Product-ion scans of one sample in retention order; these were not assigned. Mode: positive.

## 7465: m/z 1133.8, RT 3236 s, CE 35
665.5 2
666.4 2
892.4 2
1043.4 3
1044.6 2
1100.9 9
1101.5 100
1102.6 56
1103.6 1

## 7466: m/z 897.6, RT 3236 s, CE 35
363.5 23
375.9 26
377.8 39
383.7 21
462.1 25
469.2 34
482.6 42
522.0 19
594.5 25
609.4 29
611.3 24
612.3 43
670.5 33
672.9 48
673.6 40
709.5 30
714.7 19
722.8 21
767.5 41
768.7 99
782.9 18
785.5 57
786.4 40
812.6 35
828.4 33
840.0 100
849.6 28
854.8 30

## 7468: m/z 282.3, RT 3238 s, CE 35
95.1 6
97.1 4
109.0 5
111.2 5
114.2 4
121.3 4
123.2 5
128.1 5
135.1 10
137.3 3
142.2 5
149.2 9
151.2 4
153.3 3
156.3 4
163.2 6
165.2 3
170.2 5
177.2 7
184.2 5
191.3 5
198.3 7
212.2 4
226.3 5
247.3 84
248.4 16
265.3 100
266.3 16

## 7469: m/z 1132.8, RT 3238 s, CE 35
665.2 3
892.5 2
1043.5 4
1083.7 2
1101.4 100
1102.6 2

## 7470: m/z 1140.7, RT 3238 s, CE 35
879.7 1
914.7 1
1010.6 4
1011.7 2
1037.6 1
1053.7 3
1054.6 3
1081.6 100
1082.6 51
1083.7 22
1084.7 6
1111.8 2
1112.7 1
1121.7 35
1122.7 20
1123.7 6
1124.7 3

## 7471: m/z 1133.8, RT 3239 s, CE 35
665.3 2
892.3 1
1043.4 2
1044.3 3
1083.7 2
1101.5 100
1102.5 42
1103.4 1

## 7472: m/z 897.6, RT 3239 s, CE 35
379.9 52
435.3 28
478.4 27
491.3 31
514.2 35
604.1 43
607.1 88
615.6 35
637.1 32
661.7 52
672.5 85
673.2 38
695.7 30
723.9 24
731.6 42
746.5 50
763.6 32
767.6 100
768.7 47
797.3 28
811.2 24
815.0 25
835.4 32
836.6 29
841.2 23
852.7 50
879.7 23
887.5 64

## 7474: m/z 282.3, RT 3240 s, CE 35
95.1 6
97.2 3
109.2 5
114.1 4
121.3 4
123.2 5
125.1 3
128.2 5
135.2 6
142.2 4
149.2 11
151.2 4
153.0 3
156.3 3
163.2 9
165.3 3
167.2 3
170.3 5
177.2 6
184.3 4
191.2 6
198.3 4
212.3 6
226.2 4
247.3 91
248.4 17
265.3 100
266.3 17

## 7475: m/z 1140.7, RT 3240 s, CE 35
879.7 1
880.5 1
915.4 1
1010.5 5
1011.6 2
1012.6 2
1053.6 4
1054.7 4
1055.6 1
1077.8 1
1081.6 100
1082.7 58
1083.7 22
1084.7 6
1111.7 3
1121.7 40
1122.6 22
1123.7 9
1124.7 1

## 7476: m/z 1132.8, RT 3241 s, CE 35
665.5 4
892.6 1
1043.6 2
1083.7 2
1101.5 100
1102.5 5

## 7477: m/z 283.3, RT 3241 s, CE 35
95.1 6
97.0 5
109.2 6
111.1 4
114.2 3
121.2 4
128.1 4
135.1 9
137.2 5
139.1 3
142.2 4
149.2 9
151.2 4
153.2 4
156.2 4
163.2 11
165.2 4
170.3 6
177.2 10
184.2 5
191.3 6
198.4 6
212.2 4
226.3 4
247.2 96
248.2 22
265.3 100
266.3 20

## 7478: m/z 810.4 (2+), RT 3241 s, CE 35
308.3 5
378.0 5
456.2 5
599.7 8
617.5 13
618.6 5
666.2 19
679.9 47
680.5 54
681.5 5
722.6 19
723.6 8
727.7 6
736.4 100
737.1 90
738.1 9
788.2 27
789.1 5
793.9 16
994.5 7
995.5 4
1065.6 13
1164.5 35
1165.5 17
1166.9 5
1221.6 15
1222.6 10
1223.5 5

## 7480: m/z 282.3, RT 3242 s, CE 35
95.0 5
97.1 4
109.2 5
111.1 5
114.2 4
121.2 4
123.1 4
125.0 3
128.2 4
135.2 8
137.2 5
139.1 4
149.2 12
151.3 4
156.2 3
163.2 11
170.2 5
177.3 8
181.3 3
184.3 4
191.3 6
198.3 5
212.3 5
226.4 5
247.3 92
248.4 21
265.2 100
266.3 22

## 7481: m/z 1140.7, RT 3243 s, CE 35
879.1 1
880.4 1
915.7 1
1010.6 3
1011.7 2
1037.5 2
1053.8 3
1054.8 2
1055.8 1
1080.5 1
1081.7 100
1082.7 52
1083.7 19
1084.8 7
1111.6 2
1112.5 1
1113.7 1
1121.7 34
1122.8 24
1123.7 7
1124.8 2

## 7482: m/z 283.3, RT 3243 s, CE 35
95.1 6
97.1 4
109.2 6
111.1 4
114.0 4
121.2 4
123.2 3
128.2 4
135.1 7
137.3 4
142.2 4
149.2 9
151.1 3
153.2 3
156.2 5
163.1 11
165.3 3
170.2 5
177.2 6
184.3 6
191.3 4
198.3 5
212.4 4
226.3 3
247.3 85
248.4 19
265.3 100
266.3 19

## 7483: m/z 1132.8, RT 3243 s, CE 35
665.3 3
892.3 3
1043.5 4
1083.6 2
1101.5 100
1102.6 4

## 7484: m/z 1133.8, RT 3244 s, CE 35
665.3 1
893.6 1
1043.1 2
1044.6 2
1083.5 1
1101.5 100
1102.6 44

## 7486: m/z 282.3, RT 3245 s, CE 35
95.1 5
97.2 4
109.1 5
111.1 4
114.2 3
121.1 4
123.2 4
128.1 3
135.2 8
137.1 5
142.2 3
149.3 11
151.2 4
153.1 5
156.2 5
163.2 10
165.2 3
170.1 3
177.3 7
184.2 6
191.3 6
198.2 5
212.3 4
226.3 5
247.3 87
248.3 14
265.3 100
266.3 16

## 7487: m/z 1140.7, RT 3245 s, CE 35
879.7 2
914.6 2
1010.6 4
1011.6 2
1012.7 1
1053.8 4
1054.7 2
1077.6 1
1081.6 100
1082.7 58
1083.7 22
1084.8 6
1111.7 3
1112.9 1
1121.7 33
1122.7 19
1123.8 9
1124.8 3

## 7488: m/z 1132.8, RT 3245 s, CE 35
665.3 4
892.5 2
1043.4 5
1101.4 100
1102.7 2

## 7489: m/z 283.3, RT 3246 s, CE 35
95.2 5
97.1 5
109.1 4
111.2 4
114.1 5
121.2 4
123.1 6
125.1 4
128.2 4
135.1 9
137.1 6
139.3 3
142.2 6
149.1 9
151.2 4
156.3 6
163.3 7
170.2 4
177.3 7
184.3 6
191.2 5
198.3 5
212.2 4
226.1 4
247.3 100
248.4 19
265.3 100
266.3 19

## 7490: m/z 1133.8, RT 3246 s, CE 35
665.4 2
666.3 1
1043.5 2
1044.5 2
1101.5 100
1102.5 50

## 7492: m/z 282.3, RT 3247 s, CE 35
95.0 7
97.2 5
107.1 2
109.2 6
111.1 4
114.1 4
121.2 5
123.3 5
125.2 3
135.2 7
137.2 3
139.1 3
142.2 3
149.2 11
151.2 4
156.3 4
163.3 8
170.2 4
177.3 7
184.2 4
191.3 5
198.3 5
212.3 5
226.1 3
247.2 83
248.3 17
265.2 100
266.3 21

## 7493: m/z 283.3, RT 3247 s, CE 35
95.2 6
97.0 4
109.2 5
111.2 4
114.1 4
123.2 3
125.2 5
128.2 5
135.2 9
142.3 5
149.3 10
151.2 5
153.1 3
156.3 4
163.2 9
165.3 3
167.1 3
170.3 5
177.2 6
184.3 5
191.2 5
198.3 5
212.3 5
226.3 4
247.3 88
248.3 17
265.3 100
266.3 19

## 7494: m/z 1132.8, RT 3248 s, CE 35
665.3 4
810.6 1
892.2 1
1043.1 1
1043.8 5
1101.5 100
1102.4 4

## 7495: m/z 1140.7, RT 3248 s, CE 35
879.3 1
914.4 2
992.7 1
1010.6 3
1011.6 3
1012.8 1
1053.6 4
1054.6 2
1081.7 100
1082.7 52
1083.7 23
1084.6 8
1111.7 3
1112.6 1
1121.1 3
1121.7 34
1122.7 21
1123.7 8
1124.8 3

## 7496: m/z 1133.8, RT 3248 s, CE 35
665.4 2
892.3 2
1043.5 2
1083.7 1
1101.5 100
1102.5 51

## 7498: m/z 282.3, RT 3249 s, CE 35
95.1 7
97.1 5
109.1 5
111.2 6
123.1 5
125.1 3
128.2 5
135.2 8
137.2 5
139.2 4
149.2 11
151.3 4
153.2 2
156.2 5
163.2 9
165.2 3
170.2 4
177.2 8
181.2 2
184.2 5
191.3 7
198.3 4
212.3 6
226.3 5
247.3 95
248.3 16
265.3 100
266.3 19

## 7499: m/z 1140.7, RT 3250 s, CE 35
898.6 1
914.6 2
1010.6 5
1011.6 3
1053.7 5
1054.8 3
1080.1 2
1081.6 100
1082.7 54
1083.7 27
1084.7 5
1111.7 2
1113.6 1
1121.7 39
1122.7 25
1123.7 13
1124.7 3

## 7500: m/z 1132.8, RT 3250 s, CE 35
665.3 4
1043.4 4
1083.6 2
1101.5 100
1102.5 3

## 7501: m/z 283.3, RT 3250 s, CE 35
95.1 5
97.2 5
109.1 5
111.2 3
114.2 4
121.2 4
125.2 5
128.1 3
135.1 7
137.2 3
139.2 3
142.1 3
149.2 7
151.2 4
156.2 5
163.3 9
167.1 3
170.3 4
177.1 6
184.2 5
191.1 6
198.3 4
212.2 4
226.4 3
247.3 83
248.4 16
265.2 100
266.2 18

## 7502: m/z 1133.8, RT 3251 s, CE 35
665.4 2
1043.4 3
1044.5 2
1084.8 1
1101.4 100
1102.5 47

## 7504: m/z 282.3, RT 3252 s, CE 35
95.1 6
97.2 4
107.1 2
109.2 5
114.1 3
121.2 5
123.2 3
128.2 4
135.2 7
137.3 4
139.2 3
142.2 4
149.2 10
151.3 5
163.3 9
165.3 3
167.2 3
170.2 3
177.3 8
184.2 6
191.3 3
198.3 4
212.3 5
226.4 4
247.3 85
248.3 17
265.2 100
266.3 17

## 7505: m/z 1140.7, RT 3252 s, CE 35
879.6 2
914.6 2
1010.6 5
1011.7 3
1053.6 5
1054.7 2
1081.7 100
1082.7 59
1083.7 25
1084.7 5
1111.9 2
1121.6 41
1122.6 21
1123.7 9
1124.7 2

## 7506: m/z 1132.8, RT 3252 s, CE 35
665.4 2
834.4 1
892.4 3
1043.6 3
1083.7 3
1101.5 100
1102.5 3

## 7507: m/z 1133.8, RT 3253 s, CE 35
665.3 2
666.3 1
893.3 1
1043.5 1
1044.6 2
1101.5 100
1102.5 48

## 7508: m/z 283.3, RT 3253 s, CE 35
95.0 4
97.1 5
109.0 5
111.1 3
114.2 3
121.2 3
123.2 3
125.1 4
128.2 4
135.2 7
137.3 4
142.3 3
149.2 9
151.2 4
153.3 3
156.2 3
163.1 7
170.2 4
177.2 6
184.3 5
191.3 4
198.2 4
212.2 5
226.3 3
247.2 82
248.3 13
265.3 100
266.4 18

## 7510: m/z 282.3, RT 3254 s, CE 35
95.2 6
97.0 3
109.1 7
111.1 4
114.2 3
121.2 4
123.1 4
128.2 6
135.2 9
142.3 5
149.2 10
151.3 5
153.1 3
156.3 3
163.2 8
165.3 4
170.3 3
177.3 8
181.2 3
184.2 4
191.2 4
198.3 6
212.3 5
226.3 4
247.3 94
248.3 18
265.3 100
266.4 21

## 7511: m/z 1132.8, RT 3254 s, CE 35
665.3 2
892.3 2
1043.4 4
1083.7 3
1101.5 100
1102.6 5

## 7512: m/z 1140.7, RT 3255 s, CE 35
914.5 1
915.6 1
1010.6 3
1011.6 2
1053.6 3
1054.7 3
1081.6 100
1082.7 53
1083.7 21
1084.7 6
1093.8 1
1111.7 3
1121.7 38
1122.7 21
1123.8 9
1124.8 1

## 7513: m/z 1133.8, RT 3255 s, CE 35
665.3 2
666.3 2
892.5 1
1043.6 2
1044.5 2
1083.5 1
1084.7 1
1101.5 100
1102.6 56

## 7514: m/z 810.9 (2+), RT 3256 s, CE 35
308.3 5
519.2 3
599.6 5
617.6 10
666.1 19
667.1 4
680.1 61
681.1 13
691.4 3
722.6 12
727.5 3
736.6 100
737.4 11
738.1 4
788.1 20
789.1 5
792.8 3
793.7 6
794.7 3
994.5 5
1065.6 7
1066.6 5
1164.6 19
1165.6 8
1166.6 4
1167.7 3
1221.5 7
1222.6 5

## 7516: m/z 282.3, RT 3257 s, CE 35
95.2 5
97.1 4
109.2 5
111.0 4
121.2 4
123.2 4
125.2 3
128.2 5
135.2 9
137.3 5
139.2 3
142.1 5
149.2 9
151.2 4
156.2 3
163.2 9
167.3 2
170.1 3
177.1 8
184.3 6
191.2 6
198.3 4
212.3 5
226.3 6
247.3 94
248.4 16
265.3 100
266.3 18

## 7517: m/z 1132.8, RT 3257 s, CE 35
665.3 2
892.4 2
1043.5 8
1101.5 100
1102.6 3

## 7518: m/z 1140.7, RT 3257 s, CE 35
1010.6 3
1011.6 2
1053.7 3
1054.7 2
1081.6 100
1082.7 58
1083.7 22
1084.8 6
1111.8 3
1113.8 2
1120.7 1
1121.7 38
1122.7 21
1123.7 11
1124.7 4

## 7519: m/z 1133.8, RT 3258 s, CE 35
665.5 1
666.4 1
1043.7 2
1044.4 1
1083.8 1
1101.5 100
1102.6 45

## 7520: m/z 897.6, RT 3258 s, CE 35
255.5 21
297.2 18
310.1 20
335.1 25
422.2 18
444.9 15
479.3 26
506.3 16
507.4 22
521.4 31
541.7 15
558.2 17
559.5 43
594.5 29
612.9 25
619.2 22
627.4 22
629.9 23
670.5 26
708.7 21
723.8 29
765.8 28
767.7 59
768.6 100
784.0 17
863.2 26
867.6 15
873.6 81

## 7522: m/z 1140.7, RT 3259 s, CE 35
879.6 1
914.7 2
1010.6 3
1011.7 3
1053.7 3
1054.7 3
1079.8 1
1081.6 100
1082.7 55
1083.7 22
1084.6 5
1111.2 1
1111.9 2
1112.8 1
1121.7 37
1122.7 20
1123.7 10
1124.8 3

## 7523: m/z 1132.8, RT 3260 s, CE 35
665.3 4
892.3 1
1043.5 4
1083.5 3
1101.5 100
1102.4 4

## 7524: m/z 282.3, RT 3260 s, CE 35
95.1 5
97.2 4
109.2 4
111.1 4
121.1 4
125.2 4
128.1 5
135.2 8
137.2 3
139.2 4
142.2 4
149.1 10
151.2 3
156.2 4
163.2 6
170.1 6
177.2 8
181.3 3
184.1 5
191.3 6
198.4 6
212.4 4
226.3 3
247.3 91
248.2 15
250.2 4
265.2 100
266.4 19

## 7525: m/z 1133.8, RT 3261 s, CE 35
666.3 1
1043.5 4
1101.5 100
1102.5 48

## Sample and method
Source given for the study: Glycine max
Instrument: LTQ-FT (Thermo Fisher Scientific)
Run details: organism: Glycine max; tissue: green seed; cultivar: Koitozairai
Study: Comparison of seed metabolites among soybean varieties
